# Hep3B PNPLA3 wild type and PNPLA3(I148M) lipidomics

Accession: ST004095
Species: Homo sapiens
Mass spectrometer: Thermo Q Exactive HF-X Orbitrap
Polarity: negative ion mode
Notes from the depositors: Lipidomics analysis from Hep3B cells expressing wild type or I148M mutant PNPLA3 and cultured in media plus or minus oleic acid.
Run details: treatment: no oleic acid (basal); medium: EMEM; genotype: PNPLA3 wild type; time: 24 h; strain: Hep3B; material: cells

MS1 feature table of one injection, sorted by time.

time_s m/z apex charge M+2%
33 210.8837 1.1e5 - -
37 212.8814 7.4e4 - -
40 226.8009 4.8e4 - -
46 224.8032 6.1e4 - -
50 207.8362 5.2e4 - -
52 306.9189 9.8e4 - -
52 267.0735 8.3e4 - -
52 238.9314 8.1e4 - -
52 374.9066 6.4e4 - -
52 578.8688 5.2e4 - -
52 442.8937 4.8e4 - -
52 510.8813 4.1e4 - -
52 308.9161 3.5e4 - -
53 328.9794 3.3e5 1 6
53 384.9354 2.9e5 - -
53 520.9100 2.1e5 1 -
53 452.9228 2.0e5 - -
53 312.0950 1.9e5 - -
53 588.8975 1.8e5 1 -
53 298.9429 1.4e5 - -
53 656.8855 1.2e5 - -
53 226.9657 1.0e5 - -
53 369.0438 1.0e5 1 -
53 231.9918 8.3e4 - -
53 264.9343 7.2e4 - -
53 243.0619 6.7e4 - -
53 217.9761 6.5e4 - -
53 310.9310 5.9e4 - -
53 792.8600 5.7e4 - -
53 289.0678 5.3e4 - -
53 400.9090 4.0e4 - -
53 468.8968 3.9e4 - -
53 294.9532 3.8e4 - -
53 202.9283 3.8e4 - -
53 303.9134 3.7e4 - -
53 672.8595 3.7e4 - -
53 604.8721 3.6e4 - -
54 242.9433 1.5e5 - -
54 724.8731 9.2e4 - -
54 259.0975 9.9e4 1 -
54 395.1498 4.1e4 - -
54 251.0959 3.7e4 - -
55 365.1395 4.6e4 - -
55 289.1082 3.6e4 - -
56 351.1238 1.3e5 1 -
56 335.1289 7.8e4 1 -
56 238.0718 7.8e4 - -
56 286.0268 6.4e4 - -
56 380.0823 5.9e4 - -
56 221.8784 4.1e4 - -
56 457.1657 4.0e4 - -
56 211.0761 4.0e4 - -
56 239.0922 4.0e4 - -
56 471.1815 3.7e4 - -
56 227.0922 3.6e4 - -
57 227.0710 2.8e5 1 -
57 447.1343 1.9e5 1 -
57 623.2440 1.2e5 1 -
57 222.8778 9.4e4 - -
57 229.0867 7.0e4 - -
57 333.1130 6.3e4 1 -
57 729.2859 6.2e4 1 -
57 219.8783 5.2e4 - -
57 214.6428 5.0e4 - -
57 257.0819 4.3e4 - -
57 441.1710 3.9e4 1 58
57 505.1719 3.8e4 - -
58 517.2020 2.6e5 1 9
58 242.1759 2.2e5 1 -
58 419.1111 1.5e5 1 -
58 525.1528 1.1e5 1 -
58 211.0971 1.1e5 - -
58 543.0730 1.0e5 - -
58 631.1951 6.3e4 - -
58 220.8771 5.9e4 - -
58 216.8792 5.0e4 - -
58 271.0612 4.6e4 - -
58 229.1443 3.7e4 - -
58 232.0977 3.5e4 - -
59 285.0768 3.3e5 1 -
59 491.1922 1.8e5 1 7
59 922.4813 7.3e4 1 28
59 473.1816 7.0e4 1 -
59 329.2333 4.1e4 - -
60 649.1251 6.4e4 1 -
60 445.1867 5.8e4 1 -
60 221.0816 4.8e4 - -
60 399.0696 3.9e4 - -
61 295.1549 1.0e5 1 -
62 258.0771 4.9e4 - -
62 353.2334 3.9e4 - -
65 310.1740 3.7e4 - -
66 210.8836 2.0e5 - -
66 212.8814 1.4e5 - -
66 423.1636 8.6e4 1 -
66 224.8031 7.9e4 - -
67 459.2024 4.0e4 - -
68 226.8009 4.2e4 - -
69 239.0671 4.4e4 - -
69 365.1069 3.7e4 - -
69 269.0820 3.6e4 - -
70 236.1415 3.5e4 - -
70 297.1529 2.5e5 1 7
70 236.1051 7.3e4 1 -
70 221.1543 5.5e4 - -
70 407.1686 3.7e4 - -
71 239.1286 2.0e5 1 -
71 261.0670 4.0e4 - -
71 235.1701 3.6e4 - -
72 375.0598 2.1e5 - -
72 242.0820 1.3e5 1 -
74 387.2865 1.5e5 1 -
75 308.0748 6.7e4 1 -
75 241.1443 4.3e4 - -
76 309.1742 3.5e5 1 -
78 243.1601 5.4e4 - -
80 433.1405 2.1e5 1 -
80 293.1397 4.9e4 1 -
81 353.2005 1.9e5 1 -
85 394.2963 3.7e4 - -
86 388.1556 1.3e5 1 -
86 502.1487 5.6e4 - -
91 325.1843 2.6e5 1 3
91 315.2540 3.7e4 - -
94 619.2892 7.1e4 1 -
95 498.2630 5.0e4 1 -
95 481.2573 4.2e4 1 -
98 415.3178 4.6e4 1 -
98 353.2005 2.8e5 1 3
98 221.1545 4.6e4 1 -
102 397.2266 1.7e5 1 -
103 433.1809 3.6e4 - -
104 452.2786 3.9e4 - -
105 512.2995 3.1e5 1 5
105 441.2529 7.1e4 1 -
106 391.2856 1.5e5 1 -
106 339.2000 1.2e5 1 -
106 424.2473 7.8e4 1 -
106 612.3310 6.9e4 1 -
106 437.2909 6.1e4 1 -
107 293.1794 3.3e5 1 5
107 485.2793 5.9e4 1 -
110 524.2784 2.5e5 1 -
111 250.1448 1.1e5 1 -
112 588.3310 1.3e5 1 9
112 478.2940 5.0e4 1 -
114 450.2627 1.5e5 1 -
116 564.3309 7.6e4 1 -
117 552.2736 7.4e4 1 -
118 471.2671 8.2e4 1 -
118 476.2782 5.0e4 1 -
124 528.2735 6.2e4 1 -
124 264.1607 4.0e4 1 -
125 483.2731 1.4e5 1 -
126 526.3152 1.7e5 1 -
128 438.2627 4.2e4 - -
129 337.2056 1.4e5 1 -
131 597.3049 4.0e4 1 -
134 552.3309 6.8e4 1 -
135 383.1385 4.0e4 - -
136 451.1260 6.8e4 1 -
138 464.2780 4.8e4 1 -
140 590.3468 3.5e4 1 -
142 381.2318 9.4e4 1 -
147 699.3811 5.1e4 1 -
148 473.2826 3.0e5 1 9
148 495.1885 2.8e5 1 13
148 417.1723 4.6e4 - -
149 375.0598 3.5e4 - -
150 425.2581 7.9e4 - -
150 214.6178 7.5e4 - -
152 340.2031 4.0e4 - -
153 469.2841 5.6e4 - -
153 447.2752 3.8e4 - -
154 275.0763 9.2e4 - -
154 255.2331 8.1e4 - -
154 676.3058 7.8e4 - -
154 540.0985 6.5e4 - -
154 744.2940 6.0e4 - -
154 212.9646 5.6e4 - -
154 1035.6633 5.5e4 - -
154 297.2434 3.6e4 - -
154 210.9687 1.1e5 - -
154 220.8772 4.2e4 - -
154 608.3576 4.1e4 - -
154 812.2811 3.7e4 - -
155 608.3185 3.1e5 1 -
155 231.9314 2.0e5 - -
155 387.1033 5.8e4 - -
155 540.5622 5.7e4 - -
155 544.0098 5.4e4 - -
156 670.2889 5.7e4 - -
156 947.6102 4.7e4 - -
156 239.0922 3.5e4 - -
157 299.9190 2.5e5 1 -
157 271.0159 1.8e5 - -
157 302.8292 6.1e4 - -
157 229.0075 5.3e4 - -
158 321.2105 1.3e5 - -
158 520.2657 1.1e5 - -
158 401.0824 5.7e4 - -
158 207.0882 5.5e4 - -
158 215.1285 3.8e4 - -
159 304.9141 4.2e4 - -
159 407.1689 3.9e4 - -
160 515.2626 1.2e5 - -
161 441.2470 1.0e5 - -
162 232.9863 9.9e4 - -
162 344.9789 5.4e4 - -
162 573.1355 4.4e4 2 -
163 212.9788 3.3e5 - -
163 506.3249 2.8e5 1 -
163 641.3777 2.1e5 1 -
163 376.0672 4.4e4 - -
164 512.3628 6.4e4 - -
164 634.3336 5.8e4 - -
164 242.9945 5.8e4 - -
164 214.6140 1.3e5 - -
164 709.3657 6.5e4 - -
164 288.2929 4.7e4 - -
164 280.9831 4.6e4 - -
165 553.3255 1.2e5 - -
165 566.3727 5.0e4 - -
165 281.2488 4.2e4 - -
166 491.2625 1.8e5 1 -
167 249.9635 6.2e4 - -
167 297.0592 5.6e4 - -
167 638.3673 5.2e4 - -
167 315.2541 4.8e4 - -
167 555.1547 4.4e4 - -
167 375.0600 3.5e4 - -
168 546.2814 6.3e4 - -
169 550.3150 5.3e4 - -
171 423.2753 5.6e4 1 -
171 413.2462 4.4e4 - -
173 480.3104 3.8e4 - -
174 728.4354 4.2e4 - -
177 681.2965 4.3e4 1 -
183 524.3359 1.1e5 1 -
187 436.2834 1.1e5 1 -
188 599.3205 2.2e5 1 8
189 511.3043 5.4e4 1 -
189 526.3517 1.1e5 1 -
192 438.2992 5.3e4 1 -
192 494.3255 4.4e4 1 -
193 271.2281 1.1e5 1 -
194 524.2998 3.8e4 1 -
196 466.2939 2.5e5 1 5
198 697.3576 3.8e4 - -
199 552.3674 3.7e4 - -
201 580.3623 5.7e4 1 -
204 492.3098 4.9e4 1 -
208 327.1271 3.9e4 - -
209 327.2330 1.3e5 1 -
217 555.1552 4.4e4 1 -
222 353.1427 5.7e4 - -
222 253.2173 4.7e4 1 -
229 303.2330 9.3e4 1 -
230 443.2625 9.5e4 - -
232 694.4305 2.1e5 1 -
235 720.4465 6.0e4 - -
237 401.0826 4.6e4 - -
238 214.5905 1.0e5 - -
238 555.1549 6.7e4 - -
239 568.1137 6.4e4 2 -
239 564.4344 4.9e4 - -
239 766.3080 4.4e4 - -
239 285.2072 3.6e4 - -
240 636.3496 2.6e5 1 -
240 214.5950 9.2e4 - -
240 704.3373 8.9e4 1 -
240 1091.7260 7.7e4 1 -
240 698.3202 6.2e4 - -
240 242.9945 5.5e4 - -
240 840.3114 4.6e4 - -
240 572.3317 4.4e4 - -
240 313.2384 4.2e4 - -
240 326.1875 4.0e4 - -
240 302.8313 4.0e4 - -
241 834.2953 4.8e4 - -
241 264.9344 4.4e4 - -
241 215.1286 4.3e4 - -
242 232.9863 1.7e5 - -
242 249.9636 1.2e5 - -
242 299.9189 9.3e4 - -
242 344.9791 5.6e4 - -
242 298.9571 5.4e4 - -
243 212.9788 3.4e5 1 -
243 271.0160 2.1e5 - -
243 384.9352 1.1e5 - -
243 772.3248 6.9e4 - -
243 1003.6734 6.6e4 1 -
243 348.9541 6.4e4 - -
243 480.4999 4.9e4 - -
244 469.2781 3.4e5 1 -
244 401.2907 1.7e5 - -
244 283.2645 9.2e4 - -
244 207.0882 6.7e4 - -
244 610.2676 5.9e4 - -
244 477.2557 4.2e4 - -
244 280.9829 4.0e4 - -
244 548.2971 2.2e5 1 -
244 616.2839 6.4e4 - -
244 387.1029 4.8e4 - -
244 302.8282 4.4e4 - -
244 684.2721 4.0e4 - -
245 534.3567 3.6e4 - -
245 297.2434 3.5e4 - -
250 506.3250 3.4e5 1 -
258 578.3467 4.5e4 - -
271 582.3779 7.0e4 - -
286 552.3674 5.9e4 - -
288 722.4621 3.6e4 - -
289 464.3145 1.9e5 1 -
296 554.3829 7.7e4 1 -
296 299.2592 6.0e4 1 -
297 582.3779 1.5e5 1 8
298 466.3305 5.4e4 1 -
301 494.3255 6.8e4 1 -
311 635.4167 8.8e4 1 -
314 214.5770 3.9e4 - -
317 355.1583 1.7e5 1 -
317 348.9541 4.5e4 - -
317 210.8837 4.1e4 - -
318 264.9343 7.6e4 - -
318 400.1558 6.9e4 1 -
319 255.2328 1.6e5 1 -
319 316.9478 1.1e5 - -
319 371.1531 9.8e4 - -
319 829.5917 4.3e4 - -
319 407.1687 4.2e4 - -
320 232.9864 1.8e5 - -
320 249.9636 1.5e5 1 -
320 294.9500 9.8e4 - -
320 520.9101 5.9e4 - -
320 841.6235 4.9e4 - -
320 791.6134 4.5e4 - -
320 227.9816 3.7e4 - -
321 759.5917 3.7e4 - -
322 271.0160 2.0e5 - -
322 508.8759 4.7e4 - -
323 368.9615 7.2e4 - -
323 440.8887 4.5e4 - -
323 300.9751 4.4e4 - -
323 280.9830 3.7e4 - -
323 288.9366 3.7e4 - -
324 378.9184 9.2e4 - -
324 221.1544 3.6e4 - -
325 582.8807 5.1e4 - -
325 743.5950 5.1e4 - -
325 811.5824 1.5e5 - -
325 715.6128 7.4e4 - -
325 857.5709 4.6e4 1 -
326 758.5881 5.7e4 - -
327 725.6419 2.8e5 - -
327 742.6321 1.0e5 1 -
327 426.1716 9.7e4 1 -
327 304.9140 5.6e4 - -
327 481.3321 4.9e4 - -
327 452.9228 4.9e4 - -
327 400.9091 3.5e4 - -
328 381.1739 2.4e5 1 -
328 839.6188 2.1e5 1 -
328 735.5820 1.8e5 1 40
328 397.1687 1.4e5 1 -
328 310.9311 7.7e4 - -
328 207.0883 7.5e4 - -
328 514.8930 7.0e4 - -
328 214.5725 7.0e4 - -
328 473.2826 5.5e4 1 -
328 637.4325 4.8e4 - -
329 327.2540 6.4e4 - -
329 357.2801 4.6e4 - -
329 239.0923 3.5e4 - -
330 446.9057 8.4e4 - -
330 812.5856 7.6e4 - -
330 372.9016 3.9e4 - -
332 296.8931 3.5e4 - -
357 533.2921 5.2e4 1 -
358 622.4095 5.9e4 1 -
364 596.3937 2.0e5 1 11
365 534.3567 1.6e5 1 -
367 508.3411 2.3e5 1 -
370 726.6456 1.1e5 1 -
370 737.5806 7.4e4 1 -
371 859.5882 2.9e5 1 27
372 736.5855 8.3e4 - -
372 742.6325 7.1e4 - -
372 212.9646 5.1e4 - -
372 743.5955 4.8e4 - -
372 812.5863 3.8e4 - -
374 214.5612 3.6e4 - -
375 811.5826 6.0e4 - -
376 368.9617 3.6e4 - -
377 446.3767 7.2e4 1 -
377 715.6137 6.4e4 - -
378 793.6297 3.0e5 1 13
379 839.6194 8.6e4 1 24
381 467.2142 6.7e4 1 12
381 581.2075 5.6e4 1 19
